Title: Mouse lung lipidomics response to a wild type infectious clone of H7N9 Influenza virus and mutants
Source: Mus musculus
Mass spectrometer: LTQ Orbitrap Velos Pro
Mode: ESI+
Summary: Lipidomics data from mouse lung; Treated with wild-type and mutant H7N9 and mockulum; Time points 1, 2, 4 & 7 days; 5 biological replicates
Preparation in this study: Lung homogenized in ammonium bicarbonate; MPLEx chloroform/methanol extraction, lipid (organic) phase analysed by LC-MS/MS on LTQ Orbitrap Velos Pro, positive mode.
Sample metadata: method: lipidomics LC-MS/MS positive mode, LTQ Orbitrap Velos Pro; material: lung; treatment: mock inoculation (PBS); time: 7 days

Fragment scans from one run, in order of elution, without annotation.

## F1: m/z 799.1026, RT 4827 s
184.0902 <28> 411.1885 <11> 429.1385 <10> 525.5641 <8> 553.4695 <7> 605.2552 <17> 607.5145 <7> 653.6135 <10> 655.6056 <8> 657.6936 <15> 667.3784 <7> 710.9917 <9> 711.7576 <7> 737.7957 <10> 738.8195 <12> 739.7072 <72> 740.6875 <37> 755.6882 <14> 763.7573 <15> 780.7997 <51> 781.7607 <100> 782.7646 <9>

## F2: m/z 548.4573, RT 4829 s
305.2002 <9> 306.2091 <12> 348.3952 <6> 418.3481 <23> 427.4968 <6> 447.3394 <7> 448.4652 <17> 449.3471 <40> 463.3453 <6> 472.3745 <7> 474.5351 <8> 475.5705 <15> 488.2264 <26> 489.6626 <14> 490.5634 <23> 491.4006 <8> 493.3121 <8> 502.3305 <6> 503.3918 <13> 513.3586 <12> 530.4232 <100> 531.3878 <56>

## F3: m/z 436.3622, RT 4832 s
100.1047 <85> 123.0864 <3> 151.1224 <3> 211.0179 <3> 306.2253 <3> 322.9575 <8> 324.0983 <5> 325.0154 <7> 337.2632 <4> 348.3279 <3> 376.3838 <9> 377.2733 <4> 378.3194 <4> 379.2305 <3> 381.2343 <3> 391.2446 <100> 392.1568 <4> 394.4341 <3> 401.2883 <4> 417.5089 <3> 418.3377 <48> 419.3569 <19>

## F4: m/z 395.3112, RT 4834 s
109.1436 <7> 111.1520 <5> 123.0834 <12> 125.0698 <6> 137.1452 <9> 151.1140 <13> 165.1418 <10> 191.1779 <6> 193.2147 <12> 233.2921 <4> 235.1651 <5> 237.1807 <4> 293.2393 <4> 307.2704 <10> 333.4002 <4> 335.2039 <29> 337.2069 <13> 349.3387 <5> 353.3156 <4> 359.3274 <25> 377.3430 <100> 378.3092 <10>

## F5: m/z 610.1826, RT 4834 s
100.1121 <5> 149.0447 <15> 167.0554 <2> 221.0840 <26> 225.0428 <2> 239.0949 <13> 266.9989 <5> 281.0511 <14> 283.2632 <9> 285.0096 <27> 299.0618 <18> 344.9756 <5> 355.0697 <100> 400.9843 <11> 415.0367 <8> 418.9947 <6>

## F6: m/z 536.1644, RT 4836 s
100.1122 <9> 147.0657 <5> 149.0449 <56> 167.0554 <11> 221.0842 <10> 223.0634 <10> 225.0428 <3> 239.0947 <6> 281.0512 <78> 299.0619 <100> 326.9656 <6> 341.0180 <11> 344.9762 <21> 355.0695 <3> 359.0285 <14> 415.0367 <43> 417.8570 <4> 476.8687 <3>

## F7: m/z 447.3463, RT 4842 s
85.1117 <18> 99.0688 <12> 141.0449 <71> 148.9496 <6> 289.0723 <100> 307.1717 <27>

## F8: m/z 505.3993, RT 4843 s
151.1029 <8> 223.1305 <6> 226.1317 <7> 283.1190 <14> 287.0845 <6> 332.2616 <6> 361.3046 <13> 385.1755 <5> 403.3032 <13> 419.3267 <5> 429.4604 <20> 431.4382 <13> 442.3224 <6> 445.3220 <18> 447.2462 <19> 448.2628 <12> 449.3681 <10> 459.4164 <6> 471.4798 <13> 487.3339 <100> 488.3267 <37> 497.0813 <11>

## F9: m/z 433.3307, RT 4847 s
85.0942 <32> 99.0770 <16> 127.0853 <64> 141.0760 <65> 149.0087 <16> 208.9887 <6> 210.9024 <5> 275.1114 <100> 289.1267 <96> 293.1653 <27> 307.2236 <27> 318.9521 <9> 320.9746 <51> 321.9773 <3> 322.9449 <44> 345.2679 <4> 373.1683 <4> 375.2889 <4> 397.3746 <3> 414.4356 <3> 415.3632 <21> 416.2818 <8>

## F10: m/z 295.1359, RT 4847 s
113.1278 <3> 123.0674 <8> 137.0412 <8> 139.1087 <3> 149.1249 <5> 156.9669 <3> 177.1424 <4> 179.1986 <5> 181.1920 <3> 183.1471 <3> 206.9510 <13> 219.1566 <4> 221.2194 <6> 235.0879 <15> 237.0632 <100> 238.0792 <8> 249.2563 <8> 253.1111 <7> 259.2655 <10> 267.2490 <4> 277.1777 <90> 278.2222 <6>

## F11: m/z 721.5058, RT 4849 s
100.1120 <7> 107.0118 <3> 113.0244 <3> 184.0730 <100> 185.0769 <15> 197.1268 <3> 206.9346 <3> 249.1157 <3> 267.1755 <3> 275.8733 <3> 314.0713 <3> 411.8438 <3> 694.7458 <3>

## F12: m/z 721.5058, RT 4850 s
184.1004 <33> 369.2355 <11> 469.4104 <12> 491.4804 <11> 493.2201 <10> 533.4243 <10> 575.5237 <11> 591.5721 <17> 597.6324 <11> 603.5500 <12> 623.4854 <10> 627.5853 <9> 633.5829 <11> 644.8129 <10> 645.4989 <9> 647.5146 <11> 661.4348 <81> 663.7936 <13> 685.7120 <18> 703.5494 <100> 704.7760 <37> 712.3523 <11>

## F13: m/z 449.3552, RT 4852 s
86.0870 <15> 99.0856 <24> 100.0893 <14> 141.0210 <84> 142.0680 <68> 143.0747 <19> 289.0869 <38> 290.1300 <100> 291.1328 <98> 293.1966 <6> 307.2758 <7> 308.2198 <28> 309.1502 <35> 347.2005 <6> 389.3612 <20> 391.3925 <11> 403.4405 <4> 413.3191 <6> 431.3522 <79> 432.2940 <14> 433.1267 <10> 449.3567 <40>

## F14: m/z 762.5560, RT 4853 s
100.1122 <100> 184.0731 <87> 185.0769 <3> 495.2654 <8> 551.3275 <16> 607.3906 <12> 663.4514 <2>

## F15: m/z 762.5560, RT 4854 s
183.9562 <16> 607.4968 <9> 663.4497 <100> 664.0591 <7> 744.7070 <9> 745.7753 <3>

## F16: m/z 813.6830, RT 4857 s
183.9971 <100> 627.6805 <3> 628.6378 <11> 631.0204 <3> 673.5394 <4> 753.6587 <6> 754.5441 <3> 755.6522 <3> 756.7491 <2> 794.8278 <3> 795.8538 <41> 796.8915 <3>

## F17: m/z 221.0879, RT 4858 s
90.9524 <2> 102.9524 <4> 104.9681 <9> 116.9681 <6> 118.9837 <77> 132.9993 <5> 136.9942 <2> 160.9267 <2> 161.0306 <49> 179.0412 <16> 221.0877 <100>

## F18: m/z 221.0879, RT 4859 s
109.1004 <7> 111.0809 <5> 119.0827 <3> 121.0271 <5> 122.9620 <6> 133.0902 <3> 137.1297 <10> 138.1261 <3> 141.0328 <3> 147.1251 <5> 148.9748 <6> 151.1332 <7> 161.1521 <44> 163.1209 <25> 165.0776 <11> 175.1926 <21> 179.1169 <11> 185.0553 <5> 193.1808 <7> 202.1637 <6> 203.2150 <100> 204.1031 <6>

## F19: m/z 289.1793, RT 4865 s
106.1398 <54> 107.0851 <23> 133.0111 <5> 163.0799 <5> 177.1637 <5> 179.1766 <6> 189.0722 <6> 201.0270 <7> 205.0832 <5> 225.0852 <9> 228.2157 <19> 229.0195 <68> 230.0401 <12> 231.1192 <9> 243.1490 <11> 243.9821 <7> 246.1977 <6> 247.2660 <11> 253.2631 <6> 261.2016 <15> 271.2339 <100> 272.1895 <16>

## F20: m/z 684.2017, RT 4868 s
100.1121 <10> 118.0500 <2> 147.0650 <2> 149.0447 <29> 167.0557 <5> 207.0303 <4> 221.0838 <34> 223.0640 <4> 225.0426 <24> 239.0950 <13> 266.9993 <3> 281.0512 <13> 285.0096 <24> 299.0620 <13> 341.0176 <70> 355.0695 <59> 359.0283 <100> 400.9830 <11> 418.9954 <7> 429.0885 <27> 475.0071 <3> 569.4007 <4>

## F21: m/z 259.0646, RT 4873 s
133.0471 <10> 137.0877 <6> 147.1536 <7> 153.1956 <11> 156.9714 <25> 159.0874 <5> 163.1757 <5> 167.1809 <6> 171.0366 <6> 173.0019 <10> 175.2099 <20> 188.9891 <5> 198.1932 <19> 199.1605 <44> 201.1715 <17> 217.1099 <90> 217.8799 <5> 223.1405 <10> 225.1928 <7> 231.2197 <9> 241.0816 <100> 242.0977 <49>

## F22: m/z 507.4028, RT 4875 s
225.1071 <3> 309.2273 <3> 321.3298 <3> 377.3033 <4> 393.2451 <3> 395.4164 <3> 405.2452 <4> 407.3579 <3> 432.7024 <3> 433.3873 <4> 445.4578 <3> 446.4119 <4> 447.4145 <20> 448.3754 <12> 449.4763 <15> 450.0856 <18> 461.3460 <13> 462.3859 <67> 471.4600 <11> 488.5860 <4> 489.4666 <100> 490.3664 <13>

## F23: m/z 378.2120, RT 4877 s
97.1057 <12> 99.0676 <13> 101.0466 <7> 113.0850 <12> 115.0657 <11> 123.0214 <11> 141.0386 <11> 181.1165 <11> 195.1705 <9> 248.1517 <10> 291.1498 <9> 318.2302 <21> 319.1898 <16> 320.1718 <18> 321.1493 <9> 336.2456 <10> 342.2977 <11> 343.1949 <15> 359.3396 <13> 360.2702 <100> 361.1902 <45> 362.1424 <7>

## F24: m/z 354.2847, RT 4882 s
103.0630 <100> 175.0446 <66> 337.2189 <30>

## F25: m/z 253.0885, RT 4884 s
100.1122 <6> 108.9265 <45> 116.9680 <5> 123.0807 <3> 123.1165 <2> 126.9371 <12> 132.9628 <16> 150.9735 <5> 168.9839 <100> 179.0676 <3> 193.0023 <2> 195.0356 <7> 195.1000 <2> 211.0307 <23> 211.1524 <3> 217.1582 <3> 235.1288 <2> 235.1672 <4>

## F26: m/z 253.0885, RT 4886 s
122.9766 <5> 151.0453 <3> 168.9211 <9> 175.1043 <2> 179.0885 <4> 183.2188 <2> 192.9962 <17> 194.9922 <27> 197.1469 <4> 207.1137 <2> 210.1415 <3> 210.9668 <100> 211.7767 <3> 217.0691 <6> 235.1334 <51> 236.0017 <3>

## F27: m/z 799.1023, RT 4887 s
98.0982 <5> 99.8918 <5> 100.1120 <16> 123.9632 <5> 141.9251 <5> 146.9816 <9> 166.9077 <7> 175.2208 <6> 184.0730 <100> 256.7169 <6> 314.9223 <10> 350.8881 <6> 353.2843 <5> 429.0647 <53> 474.2576 <5> 593.5827 <9> 642.3726 <5> 739.5655 <9> 788.2274 <5>

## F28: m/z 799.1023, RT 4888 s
184.0302 <19> 411.0574 <15> 429.0848 <30> 605.1851 <15> 616.8912 <17> 657.6986 <11> 667.6669 <11> 669.5898 <13> 675.5088 <11> 710.7671 <11> 711.6556 <14> 724.2416 <11> 737.8276 <18> 738.7522 <13> 739.6285 <99> 740.5811 <50> 741.3511 <13> 755.5887 <20> 763.8109 <13> 780.6997 <52> 781.6897 <100> 782.6498 <17>

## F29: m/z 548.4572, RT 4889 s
100.1121 <100> 101.1155 <12> 113.0590 <5> 115.0755 <4> 123.1159 <4> 236.0970 <3> 255.9212 <3> 288.0377 <3> 294.3080 <3> 298.1259 <3> 302.9453 <3> 305.1368 <5> 306.1386 <4> 311.0035 <4> 334.1035 <3> 413.6620 <4> 434.6694 <3> 439.3615 <3> 446.9618 <3> 476.8926 <4> 477.1576 <3> 541.2953 <4>

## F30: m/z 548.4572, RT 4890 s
305.0535 <18> 306.2063 <9> 343.4221 <6> 417.2849 <10> 418.2623 <11> 436.4494 <4> 448.3740 <16> 449.3280 <40> 460.5423 <5> 461.3351 <5> 472.3023 <4> 474.3325 <6> 475.3406 <15> 488.1136 <15> 489.2273 <10> 490.2900 <15> 491.3857 <13> 493.3164 <5> 503.3820 <5> 512.3503 <9> 530.4017 <100> 531.3681 <51>

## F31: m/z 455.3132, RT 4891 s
209.0593 <3> 267.1396 <3> 281.1066 <2> 283.2372 <2> 315.1721 <3> 323.2368 <3> 325.2698 <4> 329.2727 <2> 339.2880 <2> 341.2437 <2> 367.2441 <4> 381.2816 <4> 395.2878 <7> 397.2444 <3> 399.2228 <2> 410.3293 <2> 413.3415 <2> 419.3412 <2> 437.2134 <22> 438.3815 <7> 446.8374 <2> 455.3124 <100>

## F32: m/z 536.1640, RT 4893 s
100.1121 <7> 147.0655 <5> 149.0447 <56> 167.0552 <12> 221.0840 <12> 223.0630 <10> 225.0426 <4> 239.0944 <6> 281.0509 <83> 299.0614 <100> 326.9656 <6> 341.0174 <11> 344.9759 <25> 355.0684 <3> 359.0281 <15> 415.0363 <49> 417.8570 <5> 476.8708 <5> 503.1079 <2>

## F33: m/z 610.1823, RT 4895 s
100.1121 <4> 149.0448 <15> 167.0553 <2> 221.0840 <28> 225.0423 <2> 239.0946 <13> 266.9985 <6> 281.0510 <16> 283.2628 <8> 285.0095 <28> 299.0616 <19> 344.9760 <5> 355.0695 <100> 400.9850 <12> 415.0358 <8> 418.9946 <7>

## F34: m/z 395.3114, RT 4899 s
109.1246 <9> 111.1258 <6> 123.1144 <10> 125.1619 <5> 137.1298 <6> 151.0963 <11> 169.1171 <4> 179.1707 <5> 191.1067 <5> 193.2206 <9> 205.1479 <5> 207.2297 <4> 223.1525 <5> 235.2372 <5> 281.1452 <5> 283.1167 <4> 307.2682 <8> 335.2474 <22> 337.1769 <9> 359.3556 <20> 377.3344 <100> 378.3334 <17>

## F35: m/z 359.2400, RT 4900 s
100.1341 <7> 123.0458 <8> 163.1043 <7> 165.0276 <5> 185.2098 <6> 208.2071 <5> 211.2255 <7> 213.1077 <6> 229.1104 <5> 245.1573 <7> 271.2702 <11> 285.1656 <11> 299.1792 <24> 300.2510 <6> 301.2279 <15> 303.2470 <16> 313.2459 <9> 314.3508 <6> 315.2556 <6> 317.1667 <22> 341.2409 <100> 342.2505 <28>

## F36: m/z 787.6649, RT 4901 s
183.9808 <100> 184.9424 <4> 399.2009 <3> 543.4534 <3> 599.4339 <2> 639.6833 <2> 646.9711 <3> 657.4004 <6> 697.7484 <2> 698.6974 <3> 711.6204 <2> 713.3110 <4> 725.6848 <3> 727.7510 <10> 729.8026 <9> 741.6268 <4> 743.9135 <3> 751.6274 <4> 759.5150 <2> 768.8962 <6> 769.7256 <52> 770.5514 <13>

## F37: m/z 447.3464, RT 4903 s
85.0695 <15> 99.0712 <12> 141.0817 <68> 149.0501 <4> 289.0605 <100> 307.1869 <29>

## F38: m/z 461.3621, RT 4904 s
100.1122 <8> 101.1158 <3> 149.0231 <100> 181.0836 <4> 195.0282 <2> 255.1203 <6> 329.1565 <3> 331.1143 <2> 387.1717 <7> 389.2503 <10>

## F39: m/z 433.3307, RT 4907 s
85.0914 <32> 99.0667 <16> 127.0679 <62> 141.0722 <61> 148.9776 <20> 208.9691 <4> 210.9642 <7> 275.0957 <100> 289.1126 <98> 293.1530 <29> 307.1796 <26> 318.9374 <7> 320.9365 <48> 322.0386 <4> 322.9612 <41> 345.2006 <2> 373.2512 <5> 375.3065 <2> 397.2659 <2> 414.3614 <4> 415.3681 <19> 416.3157 <6>

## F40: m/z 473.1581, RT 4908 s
100.1124 <3> 101.1158 <2> 103.0754 <8> 104.0783 <3> 116.9680 <19> 123.0410 <2> 123.1163 <2> 134.9790 <2> 137.0577 <3> 167.1540 <2> 195.0357 <100> 209.0770 <2> 237.0826 <39> 255.1191 <4> 267.1203 <5> 281.1342 <3> 296.9424 <3> 313.1620 <2> 361.1558 <7> 417.2186 <16>

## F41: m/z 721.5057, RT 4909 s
100.1122 <8> 110.9617 <4> 153.1963 <3> 181.0846 <5> 184.0732 <100> 185.0762 <15> 192.0414 <3> 259.8272 <3> 268.0824 <3> 285.3452 <3> 352.9200 <3> 379.4436 <3> 472.4064 <3> 481.5525 <3> 524.3251 <4> 578.4132 <3> 605.3630 <4> 695.2241 <3> 709.3074 <4>

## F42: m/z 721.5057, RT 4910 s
184.0117 <29> 407.2423 <12> 465.3228 <13> 469.4339 <14> 475.2864 <11> 533.3286 <17> 545.5999 <14> 559.4991 <13> 565.5345 <14> 587.7012 <12> 589.4926 <11> 591.4357 <26> 627.4772 <12> 647.3199 <27> 658.5192 <12> 661.4791 <48> 663.5991 <20> 664.4858 <13> 665.5566 <16> 703.1073 <55> 703.7643 <100> 704.7770 <13>

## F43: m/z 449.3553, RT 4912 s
95.0859 <5> 100.1119 <9> 109.1009 <7> 123.1169 <11> 126.8834 <4> 149.0233 <12> 150.0266 <12> 285.8352 <4> 293.2740 <5> 329.3416 <5> 335.1857 <5> 361.2838 <5> 366.8775 <6> 405.7900 <4> 449.3584 <100>

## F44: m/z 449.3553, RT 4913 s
85.0136 <27> 86.0897 <10> 99.0739 <18> 100.0750 <13> 141.0555 <80> 142.0903 <54> 143.0933 <12> 149.9829 <5> 289.1087 <32> 290.1501 <90> 291.1318 <100> 307.1846 <5> 308.1972 <16> 309.1424 <26> 349.2972 <5> 389.2786 <21> 391.3656 <7> 413.3340 <6> 430.5147 <5> 431.4032 <70> 432.4646 <6> 433.1881 <5>

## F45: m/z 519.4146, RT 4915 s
194.9732 <6> 253.0713 <6> 283.2455 <4> 371.2202 <6> 387.3217 <6> 389.2330 <6> 391.2852 <4> 420.3350 <11> 431.3782 <7> 443.4709 <6> 445.2841 <6> 457.3795 <6> 459.4022 <22> 460.7099 <9> 461.4565 <15> 474.4877 <5> 475.6888 <6> 483.3382 <11> 500.4160 <10> 501.4803 <100> 502.4022 <18> 503.2675 <7>

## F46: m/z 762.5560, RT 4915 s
100.1122 <100> 184.0731 <81> 185.0767 <3> 495.2655 <8> 551.3278 <17> 607.3900 <11> 663.4551 <3>

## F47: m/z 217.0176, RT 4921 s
114.1234 <5> 115.0899 <5> 123.0715 <5> 129.1501 <6> 133.1033 <3> 147.0622 <7> 155.0009 <47> 156.1766 <8> 157.0349 <100> 158.0032 <18> 159.1970 <10> 161.0644 <8> 170.1002 <3> 171.1332 <13> 173.0944 <87> 173.9041 <7> 175.0931 <28> 176.1334 <30> 185.1913 <11> 189.1574 <11> 199.1097 <89> 200.1422 <14>

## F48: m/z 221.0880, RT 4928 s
90.9524 <2> 102.9524 <3> 104.9680 <9> 116.9680 <6> 118.9836 <79> 132.9993 <5> 136.9941 <2> 160.9268 <2> 161.0305 <49> 179.0411 <17> 221.0876 <100>

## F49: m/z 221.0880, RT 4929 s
95.0615 <6> 109.0580 <4> 111.1051 <5> 119.0351 <4> 123.0949 <6> 124.1097 <4> 125.1154 <3> 135.0884 <3> 137.0650 <6> 149.1223 <3> 151.1493 <10> 159.2098 <2> 160.9988 <41> 163.1539 <20> 165.0487 <10> 175.1723 <11> 177.1803 <13> 178.9121 <15> 185.1122 <5> 193.1931 <17> 203.1036 <100> 204.1174 <6>

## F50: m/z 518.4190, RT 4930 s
253.0779 <8> 255.1117 <9> 311.2067 <9> 349.2606 <7> 387.3478 <8> 401.3161 <12> 417.3533 <8> 419.3428 <59> 431.3522 <10> 457.4302 <10> 458.3366 <15> 459.3991 <13> 460.4405 <18> 461.3779 <12> 472.3918 <7> 473.2815 <29> 482.3933 <10> 483.4049 <23> 499.4970 <7> 500.4357 <100> 501.3589 <72> 502.3081 <9>

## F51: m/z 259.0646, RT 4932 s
123.1456 <11> 135.0905 <14> 151.1587 <8> 156.8862 <36> 167.0952 <11> 173.0504 <9> 175.0928 <16> 181.1118 <9> 185.1112 <21> 186.2025 <10> 189.1586 <19> 199.2052 <63> 201.0565 <8> 202.0288 <10> 214.1579 <17> 216.0674 <10> 217.0484 <65> 224.2206 <10> 227.1679 <23> 231.0850 <27> 241.1484 <100> 242.1020 <32>

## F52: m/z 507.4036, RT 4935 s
224.9534 <4> 319.1641 <4> 321.2830 <4> 349.1905 <6> 375.3036 <4> 377.2481 <4> 393.2177 <5> 405.3495 <4> 419.3257 <8> 433.3540 <5> 445.5000 <4> 447.2387 <25> 448.3082 <10> 449.3950 <17> 450.0406 <18> 461.2577 <17> 462.3513 <63> 463.4002 <5> 471.4439 <9> 488.5031 <4> 489.4487 <100> 490.4590 <16>

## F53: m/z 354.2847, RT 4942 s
103.0542 <100> 175.0795 <67> 337.2697 <29>

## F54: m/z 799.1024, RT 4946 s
100.1124 <12> 146.9821 <14> 158.0659 <6> 184.0729 <100> 185.0769 <9> 195.0318 <7> 220.2542 <6> 304.6758 <7> 314.9217 <14> 364.9752 <6> 378.8873 <6> 428.0613 <7> 429.0640 <53> 436.8383 <7> 440.1609 <6> 476.2874 <6> 593.5928 <7> 623.2955 <6> 633.6254 <6> 698.2693 <6> 739.5623 <11> 752.4943 <6>

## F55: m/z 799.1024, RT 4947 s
184.0593 <37> 429.0647 <23> 525.4244 <12> 617.0690 <21> 637.4624 <12> 657.6470 <18> 667.5038 <13> 669.4938 <11> 699.6575 <12> 711.6831 <11> 724.2458 <12> 738.9573 <27> 739.6439 <82> 740.7053 <37> 741.5898 <21> 754.9972 <11> 755.7521 <11> 756.6755 <13> 762.8013 <11> 765.6678 <12> 780.7123 <58> 781.6985 <100>

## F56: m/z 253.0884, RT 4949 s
95.0859 <3> 100.1121 <5> 108.9266 <56> 109.1014 <4> 116.9682 <7> 123.0805 <3> 123.1166 <2> 126.9371 <12> 132.9629 <17> 149.1325 <2> 150.9735 <5> 168.9839 <100> 179.0680 <4> 195.0358 <7> 195.1002 <4> 211.0307 <21> 211.1523 <2> 217.1590 <3> 235.1678 <4> 235.2031 <2>

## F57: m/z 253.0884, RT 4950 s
111.0568 <2> 123.0589 <4> 137.0820 <2> 141.1688 <2> 153.1114 <2> 163.1065 <3> 165.1437 <3> 169.0345 <9> 179.1241 <7> 180.9815 <3> 193.0162 <15> 194.9944 <22> 196.1151 <2> 197.1382 <2> 207.1733 <8> 210.9951 <100> 217.1238 <12> 225.1136 <4> 235.1381 <61> 236.0997 <4>

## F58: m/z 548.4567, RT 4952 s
95.0849 <3> 100.1121 <100> 101.1152 <17> 109.1002 <4> 110.1060 <4> 123.0416 <4> 123.0800 <5> 123.1163 <5> 161.1298 <4> 211.2099 <4> 254.7139 <4> 275.8760 <3> 297.9404 <3> 298.6723 <4> 306.1393 <6> 321.8423 <4> 343.3139 <4> 416.7299 <4> 427.2771 <4> 450.8577 <3> 463.3555 <3> 513.7235 <4>

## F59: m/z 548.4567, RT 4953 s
277.1059 <5> 305.2548 <8> 306.1938 <9> 417.3024 <7> 418.2800 <12> 433.3151 <6> 447.4056 <6> 448.4482 <13> 449.3482 <29> 475.4699 <8> 484.9754 <6> 488.4816 <15> 490.3144 <17> 491.3378 <9> 506.4680 <6> 512.2757 <8> 513.3819 <11> 529.7511 <8> 530.5228 <100> 531.3827 <42> 532.2033 <8> 540.1664 <10>

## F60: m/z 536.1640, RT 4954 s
100.1121 <7> 147.0654 <4> 149.0448 <58> 167.0553 <10> 221.0839 <13> 223.0634 <10> 225.0427 <4> 239.0951 <6> 281.0511 <80> 299.0617 <100> 326.9654 <7> 341.0178 <11> 344.9762 <25> 355.0691 <3> 359.0284 <14> 415.0365 <50> 417.8566 <4> 476.8713 <5> 503.1067 <2>

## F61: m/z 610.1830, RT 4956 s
100.1121 <3> 149.0448 <17> 167.0554 <3> 221.0841 <28> 225.0427 <2> 239.0947 <11> 266.9986 <5> 281.0512 <14> 283.2633 <9> 285.0096 <29> 299.0616 <17> 344.9758 <5> 355.0697 <100> 400.9842 <11> 415.0362 <8> 418.9962 <6>

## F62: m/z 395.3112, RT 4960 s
109.0376 <8> 123.0981 <8> 125.1407 <4> 137.1557 <6> 139.0849 <5> 151.1697 <9> 165.0990 <9> 179.1427 <7> 193.2087 <7> 237.2701 <4> 265.1575 <6> 275.3378 <5> 279.1945 <6> 295.2472 <5> 307.2744 <8> 317.3503 <4> 333.1827 <4> 335.2599 <22> 337.2910 <7> 359.4000 <18> 377.2886 <100> 378.2336 <13>

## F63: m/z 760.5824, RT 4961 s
183.9896 <100> 281.1149 <22> 281.9636 <11> 283.0110 <13> 342.0409 <4> 355.0486 <5> 429.1323 <6> 430.0379 <5> 431.1428 <17> 503.1915 <8> 504.1997 <10> 505.1368 <20> 506.2209 <4> 606.6606 <4> 619.7460 <6> 700.7040 <9> 701.6167 <4> 702.8378 <5> 725.6262 <6> 741.7465 <4> 742.7413 <34> 743.7322 <19>
